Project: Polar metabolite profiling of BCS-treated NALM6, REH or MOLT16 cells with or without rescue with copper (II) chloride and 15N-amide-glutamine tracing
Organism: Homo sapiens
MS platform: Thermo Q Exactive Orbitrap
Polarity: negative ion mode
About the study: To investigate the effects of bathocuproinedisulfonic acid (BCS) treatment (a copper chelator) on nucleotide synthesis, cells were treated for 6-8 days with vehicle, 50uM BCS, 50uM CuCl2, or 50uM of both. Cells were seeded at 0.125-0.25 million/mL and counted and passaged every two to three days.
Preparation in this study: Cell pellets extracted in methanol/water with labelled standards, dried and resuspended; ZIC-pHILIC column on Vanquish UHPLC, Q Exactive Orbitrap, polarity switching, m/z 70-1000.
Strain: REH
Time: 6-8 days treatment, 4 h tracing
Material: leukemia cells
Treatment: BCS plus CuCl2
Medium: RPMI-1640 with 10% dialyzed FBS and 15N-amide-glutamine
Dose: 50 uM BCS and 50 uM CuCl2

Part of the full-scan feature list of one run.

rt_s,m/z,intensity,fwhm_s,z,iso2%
156,222.983,7.3e6,3,-,-
156,121.001,4.3e6,10,-,-
156,150.003,4.0e6,6,-,-
156,381.982,3.8e6,18,1,9
156,446.972,3.7e6,3,1,-
156,461.042,3.4e6,3,1,4
160,136.061,7.6e6,10,-,-
162,170.003,4.9e6,15,1,32
165,366.352,4.2e6,12,3,-
165,303.498,4.0e6,21,2,-
168,94.981,4.8e6,16,-,-
172,222.983,7.3e6,7,1,-
181,136.061,4.0e6,15,-,-
187,197.988,3.6e7,25,1,4
187,148.996,2.6e7,75,-,-
187,446.972,5.6e6,6,1,7
187,179.997,2.8e6,73,-,-
198,319.970,4.6e6,22,1,11
199,178.993,3.7e7,73,-,-
199,410.961,3.0e7,3,1,8
199,458.910,2.9e7,11,1,19
199,222.983,7.8e6,3,-,-
199,446.972,5.7e6,3,1,-
199,167.995,5.6e6,16,1,-
199,121.001,5.5e6,49,-,-
199,94.981,5.3e6,24,-,-
199,170.011,4.2e6,23,-,-
199,381.971,2.8e6,3,1,6
206,365.975,2.2e7,7,1,2
206,150.003,4.0e6,7,-,-
206,124.993,3.1e6,16,-,-
207,138.988,3.0e6,10,-,-
213,338.958,8.8e6,7,1,-
213,101.025,3.3e6,16,-,-
214,426.938,1.5e8,10,1,13
215,129.021,2.6e7,17,1,1
215,124.996,4.3e6,16,-,-
215,274.985,3.8e6,32,-,-
216,126.970,1.5e7,22,-,-
216,111.010,3.7e6,15,-,-
218,99.009,3.0e6,17,-,-
222,292.965,9.7e6,35,-,-
222,184.962,7.1e7,67,1,10
222,154.965,3.7e7,60,1,10
222,822.911,4.6e6,7,-,-
222,121.001,4.3e6,103,-,-
222,123.058,2.9e6,48,-,-
223,126.970,1.7e7,42,-,-
223,124.996,6.9e6,10,-,-
223,142.965,5.0e6,51,-,-
223,123.010,4.1e6,38,-,-
231,110.993,3.3e7,16,-,-
234,382.948,3.5e6,52,-,-
235,110.993,4.0e7,6,-,-
238,106.997,2.9e6,9,-,-
238,398.968,2.8e6,10,-,-
239,394.931,3.5e6,15,-,-
239,394.755,2.8e6,6,-,-
239,153.994,9.5e6,15,-,-
239,822.911,7.5e6,12,1,32
239,794.938,3.2e6,10,-,-
239,306.967,2.9e6,8,-,-
241,110.993,4.5e7,6,-,-
241,123.017,2.9e6,38,-,-
241,153.068,2.8e6,30,-,-
243,257.875,2.9e6,5,-,-
245,289.954,3.6e6,51,-,-
247,228.952,1.4e7,48,-,-
247,153.994,1.1e7,10,-,-
247,257.871,5.6e6,10,-,-
248,321.985,3.3e6,3,-,-
248,106.997,4.0e6,10,-,-
251,321.985,5.3e6,5,-,-
255,110.993,5.7e7,15,-,-
255,167.006,5.9e6,42,-,-
255,258.095,5.2e6,8,-,-
257,153.994,1.0e7,7,-,-
258,134.009,3.9e6,33,-,-
261,153.994,1.1e7,6,-,-
261,107.993,9.3e6,119,-,-
261,151.982,6.1e6,33,-,-
263,382.966,4.1e6,12,-,-
263,306.967,3.6e6,14,-,-
264,395.173,3.4e6,3,-,-
264,106.997,5.5e6,16,-,-
265,87.885,1.3e7,23,-,-
265,124.000,7.8e6,38,-,-
265,794.936,6.9e6,23,-,-
265,822.912,6.0e6,12,-,-
265,87.884,4.5e6,23,-,-
265,153.990,3.1e6,10,-,-
265,277.991,3.0e6,6,-,-
267,257.871,7.9e6,9,-,-
267,122.993,6.3e7,44,-,-
267,258.008,3.5e6,13,-,-
268,458.910,5.8e6,7,-,-
268,364.992,3.3e6,6,-,-
268,335.017,3.1e6,9,-,-
268,110.993,6.3e7,10,-,-
268,82.996,3.0e6,68,-,-
270,229.960,6.6e6,76,-,-
270,261.975,4.5e6,10,-,-
270,94.996,4.5e6,36,-,-
270,197.978,4.0e6,68,-,-
270,306.967,3.2e6,10,-,-
274,153.994,1.1e7,10,1,-
274,164.019,3.7e6,102,-,-
274,207.983,3.1e6,22,-,-
274,138.982,3.0e6,7,-,-
276,124.996,1.5e7,122,-,-
276,106.997,6.0e6,17,-,-
276,155.978,3.2e6,20,-,-
277,110.993,6.3e7,9,-,-
277,258.979,1.1e7,63,-,-
277,257.964,9.7e6,99,-,-
277,189.993,5.7e6,70,-,-
277,206.991,3.6e6,62,-,-
277,257.952,2.8e6,17,-,-
279,257.875,8.0e6,12,1,-
279,395.008,3.6e6,7,-,-
281,199.011,2.4e7,107,-,-
281,228.009,2.9e6,3,-,-
283,168.985,1.3e7,122,-,-
283,135.988,9.1e6,57,-,-
284,230.982,1.1e7,97,-,-
284,138.991,7.5e6,13,-,-
286,124.000,1.0e7,29,-,-
286,123.996,6.3e6,102,-,-
286,175.487,5.1e6,30,-,-
286,307.004,3.7e6,48,-,-
286,395.008,2.8e6,6,-,-
287,395.175,5.4e6,10,-,-
287,87.997,5.1e6,9,-,-
287,138.992,3.4e6,10,-,-
289,106.997,6.1e6,7,-,-
289,175.983,3.9e6,29,-,-
289,257.956,3.1e6,13,-,-
290,258.095,7.2e6,9,-,-
290,164.990,5.4e6,80,-,-
291,258.008,3.3e6,7,-,-
292,110.993,6.9e7,7,-,-
292,260.988,3.6e7,104,1,-
292,153.994,1.2e7,14,-,-
292,201.003,5.2e6,36,-,-
292,353.975,2.8e6,9,-,-
293,398.968,5.5e6,13,-,-
293,394.759,4.7e6,8,-,-
293,306.968,3.8e6,18,-,-
293,395.008,2.8e6,9,-,-
294,214.988,5.2e6,96,-,-
294,260.969,3.6e6,4,-,-
296,351.979,2.9e7,104,-,-
296,153.994,1.1e7,6,-,-
296,184.024,3.5e6,74,-,-
297,258.089,6.3e6,14,1,-
297,151.982,8.9e6,41,-,-
297,394.755,3.7e6,9,-,-
297,205.975,3.1e6,44,-,-
300,214.996,4.1e6,86,-,-
302,106.997,6.6e6,16,-,-
303,231.983,3.0e7,99,-,-
303,201.022,4.9e6,28,-,-
303,87.997,4.0e6,6,-,-
303,258.012,3.0e6,4,-,-
303,155.978,2.9e6,6,-,-
303,261.991,2.9e6,11,-,-
305,110.993,7.0e7,9,-,-
305,154.964,1.2e7,17,-,-
305,258.004,5.4e6,12,-,-
305,306.967,5.4e6,7,-,-
305,234.986,4.6e6,17,-,-
305,175.487,3.9e6,19,-,-
305,243.986,3.1e6,20,-,-
305,364.992,2.8e6,11,-,-
306,234.970,3.9e6,33,-,-
306,124.988,3.7e6,52,-,-
306,188.985,3.4e6,83,-,-
308,122.993,6.9e7,46,-,-
308,231.990,3.3e7,103,-,-
308,245.982,1.7e7,83,-,-
308,256.975,6.6e6,46,-,-
308,257.939,3.7e6,5,-,-
308,212.019,3.5e6,100,-,-
308,258.029,3.0e6,4,-,-
309,203.996,1.1e7,107,-,-
309,123.988,4.3e6,49,-,-
310,350.976,1.9e8,106,-,-
310,226.009,6.7e6,57,-,-
310,228.997,4.2e6,5,-,-
312,232.974,3.3e7,104,-,-
312,153.994,1.2e7,16,-,-
312,215.995,8.1e6,99,-,-
312,139.987,4.6e6,80,-,-
312,235.978,3.5e6,44,-,-
312,228.009,2.9e6,7,-,-
312,173.008,2.8e6,39,-,-
313,233.982,2.9e7,99,-,-
313,151.982,8.8e6,9,-,-
313,174.003,4.7e6,65,-,-
313,232.987,4.3e6,26,-,-
